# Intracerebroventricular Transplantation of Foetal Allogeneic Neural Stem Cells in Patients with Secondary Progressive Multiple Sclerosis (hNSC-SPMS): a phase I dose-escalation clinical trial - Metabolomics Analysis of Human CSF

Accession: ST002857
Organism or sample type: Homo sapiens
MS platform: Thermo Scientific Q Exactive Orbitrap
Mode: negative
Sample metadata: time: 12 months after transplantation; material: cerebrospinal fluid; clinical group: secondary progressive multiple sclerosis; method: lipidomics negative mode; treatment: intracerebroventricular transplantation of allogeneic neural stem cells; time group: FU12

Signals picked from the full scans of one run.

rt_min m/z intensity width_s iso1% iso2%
2.57 319.0338 8.6e4 7 - -
2.57 253.2169 8.1e4 17 - -
2.57 355.9985 7.9e4 11 - -
2.57 735.0961 7.4e4 7 - -
2.57 152.0706 5.9e4 8 - -
2.57 377.0384 5.0e4 10 - -
2.59 653.0886 9.0e4 11 - -
2.59 709.0746 8.1e4 5 - -
2.59 271.0129 7.8e4 15 - -
2.59 193.0347 5.6e4 8 - -
2.59 267.0540 5.6e4 7 - -
2.59 242.0384 9.4e4 8 - -
2.59 317.0547 6.1e4 14 - -
2.59 152.0048 6.1e4 9 - -
2.59 185.1175 4.0e4 5 - -
2.60 909.1871 9.9e4 4 - -
2.62 910.1887 9.2e4 7 - -
2.62 159.9746 5.4e4 14 - -
2.63 477.2490 7.2e4 20 - -
2.63 580.0697 6.8e4 5 - -
2.64 493.0692 1.1e5 6 - -
2.64 358.9930 5.3e4 4 - -
2.64 343.0369 4.8e4 4 - -
2.65 313.6570 9.1e4 4 - -
2.65 674.1279 8.6e4 2 - -
2.65 297.5818 7.3e4 4 - -
2.65 279.2333 6.8e4 7 - -
2.65 224.6757 4.4e4 4 - -
2.65 169.0973 5.7e4 6 - -
2.65 323.2210 4.0e4 4 - -
2.65 173.0242 3.3e4 6 - -
2.66 659.0265 9.8e4 8 - -
2.66 137.0708 9.8e4 13 - -
2.66 223.1447 9.1e4 50 - -
2.66 228.1599 7.4e4 5 - -
2.66 167.0816 6.6e4 8 - -
2.66 207.1131 5.9e4 10 - -
2.68 699.0762 9.4e4 2 - -
2.68 438.0259 8.2e4 5 - -
2.68 660.0273 6.8e4 6 - -
2.68 209.1286 5.5e4 8 - -
2.70 333.1382 1.0e5 5 - -
2.70 286.1664 4.3e4 6 - -
2.71 579.1798 9.3e4 12 - -
2.72 274.9720 1.0e5 8 - -
2.72 305.9638 1.0e5 9 - -
2.73 218.0061 7.7e4 15 - -
2.73 143.0450 6.8e4 32 - -
2.73 525.2478 6.3e4 7 - -
2.75 1000.2552 1.1e5 9 - -
2.75 179.9042 1.0e5 14 - -
2.75 803.1062 9.2e4 8 - -
2.75 242.1756 7.9e4 21 - -
2.75 159.9476 5.5e4 6 - -
2.75 157.0972 5.0e4 5 - -
2.77 538.1326 9.0e4 6 - -
2.79 178.0976 7.4e4 7 - -
2.79 391.0193 7.3e4 7 - -
2.80 311.2955 8.3e4 4 - -
2.80 655.0674 7.8e4 15 - -
2.81 670.1211 9.2e4 9 - -
2.81 313.6569 8.3e4 12 - -
2.82 526.1111 7.6e4 5 - -
2.83 647.1311 1.0e5 5 - -
2.83 150.0662 7.1e4 3 - -
2.83 212.1288 4.6e4 2 - -
2.88 355.0323 1.1e5 7 - -
2.88 146.9649 9.0e4 54 - -
2.89 469.0877 1.1e5 7 - -
2.89 242.1758 8.5e4 8 - -
2.89 168.0400 6.3e4 9 - -
2.93 343.0529 6.2e4 9 - -
2.93 163.0868 5.6e4 38 - -
2.93 193.0350 4.4e4 4 - -
2.94 150.9876 9.4e4 17 - -
2.94 228.1602 6.4e4 87 - -
2.94 243.0532 6.3e4 4 - -
2.94 325.1845 5.7e4 7 - -
2.95 822.1671 9.5e4 5 - -
2.95 389.2910 8.1e4 3 - -
2.95 747.3870 1.1e5 5 - -
2.95 655.0670 9.1e4 2 - -
2.97 223.1449 6.1e4 50 - -
2.97 425.2767 5.3e4 4 - -
2.97 228.2049 4.6e4 22 - -
2.97 197.1291 4.2e4 46 - -
2.97 441.2534 4.2e4 3 - -
2.97 149.1982 4.1e4 7 - -
2.97 201.9356 3.1e4 3 - -
2.97 519.8352 1.0e5 6 - -
2.97 164.8179 6.2e4 9 - -
2.97 238.6730 4.4e4 2 - -
2.97 521.8295 4.1e4 6 - -
2.97 239.4448 4.0e4 7 - -
2.97 182.0814 4.0e4 4 - -
2.98 492.9956 5.1e4 7 - -
2.98 567.0884 3.4e4 6 - -
2.99 150.0663 7.3e4 51 - -
2.99 642.1076 5.9e4 7 - -
2.99 286.1663 4.5e4 9 - -
2.99 180.1023 3.8e4 37 - -
3.00 571.1119 9.2e4 6 57 58
3.00 641.1070 8.0e4 8 - -
3.00 885.1141 3.9e4 6 75 -
3.00 255.0721 3.1e4 4 - -
3.01 538.1329 5.7e4 6 - -
3.01 414.9970 4.3e4 4 - -
3.01 221.1293 3.5e4 42 - -
3.01 478.2523 2.4e4 8 - -
3.02 1149.2756 1.0e5 4 56 -
3.02 771.1162 9.4e4 6 67 75
3.02 552.1127 8.9e4 4 - -
3.02 389.0588 8.7e4 4 - -
3.02 1147.2765 8.2e4 3 81 -
3.02 232.9243 8.1e4 8 - -
3.02 306.9613 6.9e4 4 - -
3.02 710.1653 6.8e4 5 - -
3.02 305.9638 6.4e4 9 - -
3.02 553.1096 5.6e4 4 - -
3.02 591.0694 5.3e4 6 - -
3.02 1207.2498 4.8e4 4 - -
3.02 703.1446 4.7e4 6 - -
3.02 699.1482 4.7e4 6 - -
3.02 164.0821 4.5e4 39 - -
3.02 731.1189 4.2e4 5 - -
3.02 195.1134 4.1e4 45 - -
3.02 715.1812 4.0e4 4 - -
3.02 568.0880 3.3e4 5 - -
3.02 433.0672 3.2e4 4 - -
3.02 174.1127 2.1e4 11 - -
3.03 479.0723 7.6e4 7 - -
3.03 711.1657 6.5e4 6 - -
3.03 693.1230 4.5e4 6 - -
3.03 643.1053 4.0e4 6 - -
3.03 563.1306 3.9e4 7 - -
3.03 179.0819 3.2e4 37 - -
3.03 713.0555 3.1e4 5 - -
3.03 211.0635 3.0e4 8 - -
3.03 681.1481 3.0e4 5 - -
3.03 520.7507 2.8e4 3 - -
3.04 165.2610 7.6e4 4 - -
3.04 453.0373 7.3e4 8 - -
3.04 397.3322 6.6e4 6 - -
3.04 806.1039 6.4e4 10 - -
3.04 523.3252 6.1e4 6 - -
3.04 520.8355 5.6e4 6 - -
3.04 168.0363 5.6e4 6 - -
3.04 210.0660 5.5e4 9 - -
3.04 641.0148 5.0e4 7 - -
3.04 283.0859 4.7e4 8 - -
3.04 159.9747 4.4e4 35 - -
3.04 884.1132 4.0e4 8 - -
3.04 682.1506 4.0e4 4 - -
3.04 615.1604 3.2e4 4 - -
3.04 152.0049 3.0e4 5 - -
3.05 1345.2050 1.1e5 2 - -
3.05 755.1325 1.0e5 5 59 40
3.05 1344.2076 7.6e4 2 - -
3.05 831.0830 7.2e4 7 77 72
3.05 590.0707 7.0e4 9 - -
3.05 491.9985 6.2e4 10 - -
3.05 1208.2458 5.0e4 4 88 -
3.05 718.1056 4.6e4 6 - -
3.05 193.0976 3.5e4 9 - -
3.05 754.1026 3.3e4 3 - -
3.05 207.0873 2.5e4 6 - -
3.06 297.2799 4.4e4 10 - -
3.06 157.0610 2.8e4 79 - -
3.08 653.1438 2.1e4 10 - -
3.10 390.3128 9.0e4 17 - -
3.10 871.1660 1.9e4 3 - -
3.10 242.0608 1.8e4 12 - -
3.11 715.1261 5.2e4 3 - -
3.11 449.0612 3.9e4 5 - -
3.11 411.3484 3.7e4 9 - -
3.11 387.0267 1.6e4 3 - -
3.11 686.1501 2.4e4 3 64 -
3.11 507.0855 1.7e4 4 - -
3.12 721.1270 8.7e4 3 57 80
3.12 749.1446 6.5e4 4 - -
3.12 179.0558 4.6e4 20 - -
3.12 685.1482 2.8e4 2 - -
3.12 705.0979 1.6e4 3 - -
3.13 750.1446 5.6e4 3 - -
3.13 626.1494 4.7e4 4 - -
3.13 327.0943 4.0e4 5 - -
3.13 387.0613 3.5e4 11 - -
3.13 657.0668 2.8e4 6 - -
3.13 241.1559 1.9e4 42 - -
3.13 183.0768 1.2e4 3 - -
3.14 625.1493 7.2e4 6 - -
3.14 688.1459 3.7e4 4 41 -
3.14 661.1259 3.5e4 3 66 69
3.14 817.2134 2.1e4 3 - -
3.14 208.1087 1.9e4 45 - -
3.15 627.1472 3.2e4 4 - -
3.15 916.6037 2.4e4 3 - -
3.15 833.1912 2.4e4 5 72 57
3.15 641.0151 1.8e4 7 - -
3.15 279.1718 1.6e4 28 - -
3.15 163.0607 1.3e4 2 - -
3.15 226.1082 1.3e4 36 - -
3.15 915.6008 2.4e4 3 - -
3.15 955.1223 1.6e4 11 - -
3.15 728.1095 1.4e4 6 - -
3.16 579.0704 9.7e4 11 - -
3.16 670.1756 2.7e4 7 - -
3.16 657.1587 1.9e4 5 - -
3.16 223.1202 1.8e4 2 - -
3.16 164.0708 1.5e4 37 - -
3.17 337.3117 6.8e4 5 - -
3.17 761.1503 4.6e4 7 64 70
3.17 922.1340 2.6e4 5 - -
3.17 921.1335 2.5e4 6 - -
3.17 886.1124 2.3e4 10 - -
3.17 647.1308 1.7e4 4 - -
3.17 282.9953 1.6e4 4 - -
3.17 432.1240 1.5e4 8 - -
3.17 220.1091 1.4e4 30 - -
3.18 425.3637 4.5e4 8 - -
3.18 669.1750 3.9e4 8 - -
3.18 646.1319 2.0e4 22 - -
3.18 656.0895 1.7e4 8 - -
3.18 284.1702 1.3e4 23 - -
3.19 235.9790 1.2e4 3 - -
3.20 202.0289 3.4e4 9 - -
3.20 460.0795 1.4e4 3 - -
3.21 789.1458 7.9e4 5 - -
3.21 790.1451 7.0e4 4 70 46
3.21 521.1014 4.8e4 4 - -
3.22 933.1312 1.3e4 4 - -
3.22 857.0940 7.9e4 8 81 89
3.22 669.1424 2.3e4 4 - -
3.22 887.1116 1.8e4 6 - -
3.22 219.1136 1.7e4 30 - -
3.22 270.1464 1.7e4 41 - -
3.22 209.0929 1.5e4 47 - -
3.22 194.1181 1.4e4 36 - -
3.22 198.1243 1.4e4 27 - -
3.22 838.1621 1.2e4 3 - -
3.23 894.2059 4.3e4 3 72 69
3.23 783.1131 3.8e4 7 45 -
3.23 827.1742 3.6e4 7 63 50
3.23 325.3114 2.9e4 9 - -
3.23 867.1877 2.8e4 4 66 96
3.23 877.2168 2.3e4 3 - -
3.23 878.2162 2.2e4 3 66 -
3.23 714.0543 2.2e4 7 72 -
3.23 875.1449 2.0e4 7 - -
3.23 167.0898 1.9e4 37 - -
3.23 259.1219 1.4e4 41 - -
3.24 655.0895 4.6e4 11 - -
3.24 439.3794 2.5e4 9 - -
3.24 175.0870 1.4e4 27 - -
3.24 233.1295 1.1e4 18 - -
3.24 173.0812 9.8e3 4 - -
3.25 956.1551 6.2e4 5 85 76
3.25 807.1027 3.2e4 5 - -
3.25 202.0981 1.6e4 9 - -
3.25 977.1898 1.1e4 3 - -
3.25 713.0528 3.7e4 10 - -
3.25 929.1337 3.2e4 5 89 100
3.25 365.0321 1.8e4 19 - -
3.25 876.1460 1.6e4 8 - -
3.25 127.0865 1.2e4 64 - -
3.25 235.1451 1.2e4 21 - -
3.26 205.0978 1.5e4 27 - -
3.26 191.0821 1.5e4 38 - -
3.27 236.1403 2.9e4 33 - -
3.27 203.0592 1.7e4 26 - -
3.27 156.1021 1.4e4 78 - -
3.27 272.1508 1.3e4 24 - -
3.27 231.0904 1.3e4 39 - -
3.27 162.0664 1.2e4 18 - -
3.27 282.9951 1.1e4 4 - -
3.27 250.1449 9.6e3 2 - -
3.27 132.0443 9.0e3 3 - -
3.28 781.1153 1.1e5 7 53 -
3.28 204.1140 1.7e4 36 - -
3.28 194.0930 1.7e4 33 - -
3.28 196.0975 1.6e4 33 - -
3.28 792.1433 1.4e4 2 - -
3.28 265.1561 1.4e4 19 - -
3.28 135.0552 1.2e4 3 - -
3.28 147.0553 1.2e4 7 - -
3.28 475.3831 9.9e3 2 - -
3.28 229.1443 9.8e3 2 - -
3.29 395.0691 1.1e4 7 - -
3.30 729.1789 9.8e4 6 68 59
3.30 339.3271 8.2e4 5 25 -
3.30 267.1718 1.7e4 34 - -
3.30 425.0405 1.4e4 14 - -
3.30 229.9296 1.1e4 3 - -
3.31 224.1288 2.4e4 42 - -
3.31 453.3951 1.7e4 9 - -
3.31 767.2061 1.3e4 4 - -
3.31 242.1399 1.2e4 23 - -
3.31 206.0931 1.1e4 3 - -
3.31 143.0815 1.0e4 31 - -
3.32 222.6837 1.7e4 5 - -
3.32 615.1612 1.6e4 3 - -
3.32 377.9859 1.4e4 27 - -
3.32 244.1555 1.4e4 64 - -
3.32 180.0771 1.0e4 3 - -
3.32 160.0970 1.0e4 7 - -
3.32 299.0066 4.0e4 27 - -
3.32 269.0133 3.5e4 23 - -
3.32 761.5839 1.9e4 4 - -
3.32 563.1302 1.5e4 8 - -
3.32 653.1442 1.5e4 6 - -
3.32 199.1084 1.5e4 68 - -
3.32 351.0166 1.4e4 7 - -
3.32 304.9791 1.2e4 18 - -
3.32 205.1594 1.1e4 23 - -
3.32 203.9904 1.1e4 22 - -
3.32 393.9634 9.1e3 3 - -
3.33 159.0141 3.3e4 29 - -
3.33 441.0179 1.9e4 19 - -
3.33 330.0234 1.5e4 26 - -
3.33 315.0064 1.5e4 23 - -
3.33 185.0926 1.3e4 93 - -
3.33 460.0781 1.3e4 4 - -
3.33 207.0875 1.1e4 4 - -
3.34 283.0290 8.0e4 27 19 21
3.34 376.9880 1.9e4 28 - -
3.34 524.1125 1.8e4 34 - -
3.34 237.1243 1.6e4 32 - -
3.34 171.0142 1.2e4 27 - -
3.34 271.9410 1.2e4 20 - -
3.34 344.9994 5.2e4 27 - -
3.34 353.3430 3.8e4 6 31 -
3.34 360.0175 2.3e4 27 - -
3.34 299.0510 1.2e4 3 - -
3.34 240.1607 1.0e4 14 - -
3.34 182.1180 1.0e4 30 - -
3.34 327.1929 1.0e4 5 - -
3.34 173.0813 8.9e3 4 - -
3.35 248.1406 2.8e4 34 - -
3.35 790.5618 1.4e4 2 - -
3.35 229.1443 1.2e4 57 - -
3.35 467.4107 1.2e4 3 - -
3.35 135.0553 1.2e4 13 - -
3.35 267.1356 1.1e4 19 - -
3.35 187.0456 9.3e3 5 - -
3.36 329.0220 4.9e4 25 - -
3.36 188.0099 2.8e4 28 - -
3.36 284.9909 1.8e4 24 - -
3.36 815.1805 1.6e4 4 - -
3.36 166.0978 1.6e4 38 - -
3.36 647.1303 1.5e4 86 - -
3.36 331.0195 1.5e4 26 - -
3.36 364.9886 1.4e4 22 - -
3.36 672.1499 9.5e3 5 - -
3.36 132.0443 9.4e3 6 - -
3.37 833.1908 3.6e4 5 75 55
3.37 194.9813 3.1e4 27 - -
3.37 871.1652 3.1e4 5 53 -
3.37 896.1905 2.9e4 4 63 62
3.37 869.1668 2.5e4 5 86 -
3.37 840.5767 2.2e4 5 53 -
3.37 250.1562 2.0e4 39 - -
3.37 330.9838 2.0e4 22 - -
3.37 234.1249 1.8e4 30 - -
3.37 816.1804 1.5e4 4 - -
3.37 182.0929 1.3e4 28 - -
3.37 655.1599 1.2e4 10 - -
3.37 189.1027 1.1e4 11 - -
3.37 144.1020 9.3e3 5 - -
3.38 359.0152 1.0e5 32 - -
3.38 345.0344 3.0e4 28 - -
3.38 816.5765 1.9e4 2 - -
3.38 649.5530 1.8e4 2 - -
3.38 211.9290 1.1e4 13 - -
3.38 189.0068 3.7e4 30 - -
3.38 237.0288 2.5e4 30 - -
3.38 238.1449 1.1e4 2 - -
3.38 400.9987 1.1e4 10 - -
3.38 381.0099 1.1e4 4 - -
3.39 205.9614 2.0e4 30 - -
3.39 177.0663 1.0e4 7 - -
3.39 142.0863 9.5e3 21 - -
3.39 205.1089 8.3e3 5 - -
3.40 238.9898 3.5e4 29 - -
3.40 177.9675 1.7e4 30 - -
3.40 191.9834 1.5e4 40 - -
3.40 202.0981 1.2e4 14 - -
3.40 233.1546 1.1e4 7 - -
3.40 280.1670 9.8e3 6 - -
3.40 229.1637 9.4e3 6 - -
3.40 317.0041 8.8e3 5 - -
3.41 361.0124 1.8e4 28 - -
3.41 534.3550 1.8e4 22 - -
3.41 254.9486 1.8e4 26 - -
3.41 360.9770 1.5e4 27 - -
3.41 223.1085 1.3e4 31 - -
3.41 254.9976 1.2e4 18 - -
3.41 432.1243 1.2e4 16 - -
3.41 367.3585 6.9e4 5 30 -
3.41 222.9768 4.5e4 28 - -
3.41 379.0040 2.1e4 19 - -
